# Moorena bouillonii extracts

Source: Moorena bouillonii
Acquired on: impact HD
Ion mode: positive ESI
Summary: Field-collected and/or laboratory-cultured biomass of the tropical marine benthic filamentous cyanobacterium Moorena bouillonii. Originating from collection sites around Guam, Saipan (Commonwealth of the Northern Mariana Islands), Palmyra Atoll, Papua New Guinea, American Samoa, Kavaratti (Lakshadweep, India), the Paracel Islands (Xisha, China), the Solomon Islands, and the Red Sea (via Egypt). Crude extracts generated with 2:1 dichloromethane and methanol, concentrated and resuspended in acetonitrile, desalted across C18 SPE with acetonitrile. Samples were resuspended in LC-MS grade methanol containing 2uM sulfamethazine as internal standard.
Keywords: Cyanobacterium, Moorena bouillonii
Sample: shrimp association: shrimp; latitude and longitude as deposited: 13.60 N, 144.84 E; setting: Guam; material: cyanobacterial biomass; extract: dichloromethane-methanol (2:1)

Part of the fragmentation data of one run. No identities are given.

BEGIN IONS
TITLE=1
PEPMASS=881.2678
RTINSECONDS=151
790.224 100
850.245 54
826.201 28
791.227 18
851.247 10
196.024 10
864.241 9
214.036 9
424.093 9
866.239 7
126.066 7
591.077 7
804.220 6
367.034 5
171.986 5
593.076 5
768.242 4
580.177 4
827.207 4
865.238 4
END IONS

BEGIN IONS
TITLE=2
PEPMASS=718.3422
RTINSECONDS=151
282.077 100
310.073 73
437.179 65
564.282 36
284.074 32
439.176 21
312.071 21
438.182 18
565.285 15
283.080 14
566.281 12
311.077 12
100.083 5
440.181 4
313.074 4
END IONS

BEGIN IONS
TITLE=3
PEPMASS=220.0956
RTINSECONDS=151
143.049 100
220.095 68
128.036 66
115.027 42
92.019 35
142.041 25
205.071 14
204.064 13
202.059 12
203.066 11
218.080 10
144.051 8
136.827 8
129.041 8
93.025 6
116.034 6
65.004 4
END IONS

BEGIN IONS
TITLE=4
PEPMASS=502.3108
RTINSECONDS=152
502.311 100
442.288 10
443.291 2
410.260 2
414.257 1
374.221 1
105.041 1
472.303 1
432.269 1
306.193 1
END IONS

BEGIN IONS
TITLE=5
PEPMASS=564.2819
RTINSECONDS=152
282.076 100
310.073 37
284.075 31
437.179 19
312.071 15
283.080 14
562.334 11
439.328 11
439.177 8
162.071 8
448.298 7
190.066 7
311.077 6
238.126 5
438.180 5
288.146 5
564.280 4
121.038 4
164.082 4
416.276 4
END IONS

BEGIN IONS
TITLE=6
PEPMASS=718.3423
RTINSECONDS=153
282.077 100
310.073 72
437.179 67
564.283 38
284.075 30
312.071 23
439.177 22
438.182 16
283.080 15
311.077 13
566.279 13
565.286 12
100.083 5
440.180 4
121.039 4
END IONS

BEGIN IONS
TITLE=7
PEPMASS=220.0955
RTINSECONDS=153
143.049 100
128.037 81
220.095 65
115.027 51
92.020 35
142.041 26
204.062 15
136.826 12
205.070 12
144.053 10
129.041 9
218.079 8
203.066 8
116.031 6
93.026 6
202.058 6
END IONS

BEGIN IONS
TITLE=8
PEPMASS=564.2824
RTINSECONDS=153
282.077 100
310.073 36
284.074 31
437.179 18
283.082 14
312.070 11
448.303 8
190.067 8
439.175 6
311.076 6
164.087 5
121.038 5
100.083 5
162.069 5
238.128 5
416.272 5
285.078 4
178.103 4
END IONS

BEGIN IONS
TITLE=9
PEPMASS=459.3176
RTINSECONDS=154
168.081 100
185.109 60
136.051 52
323.223 47
153.080 13
169.084 11
324.226 10
321.207 9
186.112 7
137.055 5
END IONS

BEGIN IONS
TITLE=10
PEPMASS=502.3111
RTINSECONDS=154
502.311 100
442.288 12
443.291 3
410.261 2
306.193 1
444.296 1
END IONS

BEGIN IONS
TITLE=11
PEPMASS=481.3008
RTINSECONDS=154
481.300 100
178.103 29
345.206 17
238.128 16
161.074 9
448.301 8
416.273 8
343.190 4
346.210 4
179.105 3
179.087 3
356.250 3
133.077 3
122.034 3
239.131 2
449.306 2
417.277 2
160.090 2
479.286 1
150.105 1
162.076 1
END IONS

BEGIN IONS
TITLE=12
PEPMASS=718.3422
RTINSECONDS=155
282.077 100
310.073 75
437.178 66
564.282 38
284.074 32
439.177 23
312.071 21
438.181 15
566.280 14
283.080 14
311.077 13
565.285 12
100.083 5
440.180 5
285.077 4
121.038 4
END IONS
